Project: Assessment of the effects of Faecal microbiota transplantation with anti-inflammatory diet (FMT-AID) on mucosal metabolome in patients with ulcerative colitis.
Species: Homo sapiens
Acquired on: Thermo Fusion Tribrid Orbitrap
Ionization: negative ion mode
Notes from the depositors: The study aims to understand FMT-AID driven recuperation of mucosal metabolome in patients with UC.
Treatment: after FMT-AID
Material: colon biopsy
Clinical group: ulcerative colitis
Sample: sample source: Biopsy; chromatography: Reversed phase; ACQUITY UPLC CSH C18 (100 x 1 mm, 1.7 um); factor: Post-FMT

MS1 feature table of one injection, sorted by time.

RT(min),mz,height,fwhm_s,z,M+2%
4.63,168.0302,7.5e3,55,-,-
4.63,331.1626,7.2e3,14,-,-
4.63,262.9119,7.0e3,50,-,-
4.63,254.9913,7.0e3,37,-,-
4.63,305.9317,6.2e3,16,-,-
4.66,236.0929,6.6e4,12,-,-
4.66,447.1922,4.1e4,7,-,-
4.66,91.0130,4.1e4,9,-,-
4.66,299.0635,2.8e4,9,-,-
4.66,489.2317,2.4e4,11,-,-
4.66,663.1301,1.9e4,7,-,-
4.66,572.3417,1.9e4,11,-,-
4.66,278.1035,1.3e4,11,-,-
4.66,201.1245,1.3e4,12,-,-
4.66,141.0192,1.3e4,311,-,-
4.66,394.1253,9.5e3,7,-,-
4.66,219.9313,8.9e3,55,-,-
4.66,460.1076,7.4e3,36,-,-
4.66,159.1026,7.1e3,21,-,-
4.66,237.9078,7.0e3,16,-,-
4.69,809.3807,5.4e4,11,1,-
4.69,161.0818,9.7e3,14,-,-
4.69,515.2474,8.4e3,11,-,-
4.69,328.1515,8.3e3,11,-,-
4.69,244.0287,7.0e3,9,-,-
4.69,437.9059,6.6e3,27,-,-
4.72,187.1088,3.1e4,18,-,-
4.72,257.9138,2.3e4,169,-,-
4.72,423.0020,2.0e4,52,-,-
4.72,428.2517,1.6e4,9,-,-
4.72,241.8826,1.1e4,119,-,-
4.72,171.0299,1.0e4,14,-,-
4.72,633.1192,9.9e3,14,-,-
4.72,314.1724,7.5e3,9,-,-
4.72,294.9838,6.7e3,28,-,-
4.75,349.1109,5.1e4,9,-,-
4.75,449.5883,3.3e4,18,2,-
4.75,249.0631,3.2e4,7,-,-
4.75,331.0914,3.2e4,7,-,-
4.75,276.0185,2.6e4,16,-,-
